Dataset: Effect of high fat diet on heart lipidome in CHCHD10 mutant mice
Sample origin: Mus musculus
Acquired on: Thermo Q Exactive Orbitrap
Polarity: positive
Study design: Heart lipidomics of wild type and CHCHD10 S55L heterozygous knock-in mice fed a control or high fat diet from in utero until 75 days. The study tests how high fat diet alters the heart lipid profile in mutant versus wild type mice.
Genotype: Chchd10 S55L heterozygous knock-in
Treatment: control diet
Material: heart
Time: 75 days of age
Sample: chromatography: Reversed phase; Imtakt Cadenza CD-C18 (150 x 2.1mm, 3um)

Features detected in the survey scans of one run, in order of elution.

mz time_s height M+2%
808.5221 1170 8.9e5 -
617.5125 1172 3.4e6 -
774.6288 1172 2.6e6 -
708.5132 1172 1.7e6 -
639.4963 1172 1.2e6 -
1186.7629 1172 1.1e6 -
961.7761 1172 9.5e5 -
740.5591 1172 9.4e5 -
605.5500 1172 6.4e5 -
723.5095 1173 4.1e6 -
607.3906 1173 1.9e6 -
633.5790 1173 1.6e6 -
722.5297 1173 1.5e6 -
747.6365 1173 1.3e6 -
804.5521 1173 1.3e6 -
707.4898 1173 1.1e6 -
738.5834 1173 9.4e5 -
900.6756 1173 7.0e5 -
641.5484 1173 3.9e5 -
774.5427 1174 5.5e6 -
736.5441 1174 4.9e6 -
685.4355 1174 1.4e6 -
918.6840 1175 5.7e6 21
611.5404 1175 2.1e6 -
748.5608 1175 1.9e6 -
561.5241 1175 1.3e6 -
625.5183 1175 1.0e6 -
804.5864 1176 1.5e6 -
490.4251 1179 1.8e6 -
810.6326 1179 9.3e5 -
473.3984 1180 3.8e6 -
758.6024 1181 1.3e6 -
788.7347 1182 6.4e6 -
826.5726 1182 5.0e6 -
799.6040 1182 2.3e6 -
844.6060 1183 2.6e6 -
540.5339 1183 2.1e6 -
781.6240 1184 4.6e6 -
890.6620 1185 1.3e6 -
625.5183 1187 1.6e6 -
759.5416 1187 6.8e5 -
822.6346 1188 4.9e6 -
655.5646 1188 2.3e6 -
780.6275 1188 1.3e6 -
790.5805 1189 2.4e6 -
617.5513 1189 8.5e5 -
818.5619 1190 4.2e6 -
750.5383 1190 2.9e6 -
842.5633 1190 1.4e6 -
629.5496 1190 9.6e5 -
735.5715 1190 8.1e5 -
532.4390 1191 5.7e6 -
660.5560 1191 4.1e6 -
734.6049 1191 3.2e6 -
802.5708 1191 1.7e6 -
534.5241 1191 1.6e6 -
744.5887 1191 1.4e6 -
641.5136 1191 1.0e6 -
748.6119 1191 3.6e5 -
626.5230 1191 3.0e5 -
807.6346 1192 6.6e6 -
766.5741 1192 3.7e6 -
833.6510 1192 3.1e6 -
868.6035 1192 1.4e6 -
916.7445 1192 1.3e6 -
582.5938 1192 1.1e6 -
810.6325 1192 7.5e5 -
870.6145 1192 5.8e5 -
858.6702 1192 4.9e5 -
768.6263 1192 3.1e5 -
1074.0628 1193 3.9e6 26
282.2788 1193 2.0e6 -
552.5347 1193 1.3e6 -
595.5876 1193 7.9e5 -
281.2946 1193 6.8e5 -
834.5407 1193 5.4e5 -
630.5526 1193 4.5e5 -
612.1818 1193 2.7e5 -
559.5166 1195 4.0e6 -
610.6244 1195 3.0e6 -
734.5685 1195 1.6e6 -
581.5723 1195 1.6e6 -
751.5421 1195 1.5e6 -
575.4901 1195 1.4e6 -
1096.0438 1195 1.2e6 -
846.6382 1195 7.8e5 -
313.2733 1195 5.1e5 -
584.5607 1195 4.1e5 -
573.4881 1195 3.0e5 -
852.5861 1196 4.5e6 22
596.6089 1196 1.4e6 -
792.6493 1196 1.3e6 -
663.4961 1196 9.1e5 -
689.5098 1196 8.7e5 -
809.6429 1196 8.0e5 -
832.5812 1196 6.5e5 -
535.5273 1196 5.7e5 -
662.5611 1196 5.6e5 -
876.6437 1197 1.2e6 -
921.5915 1197 9.9e5 -
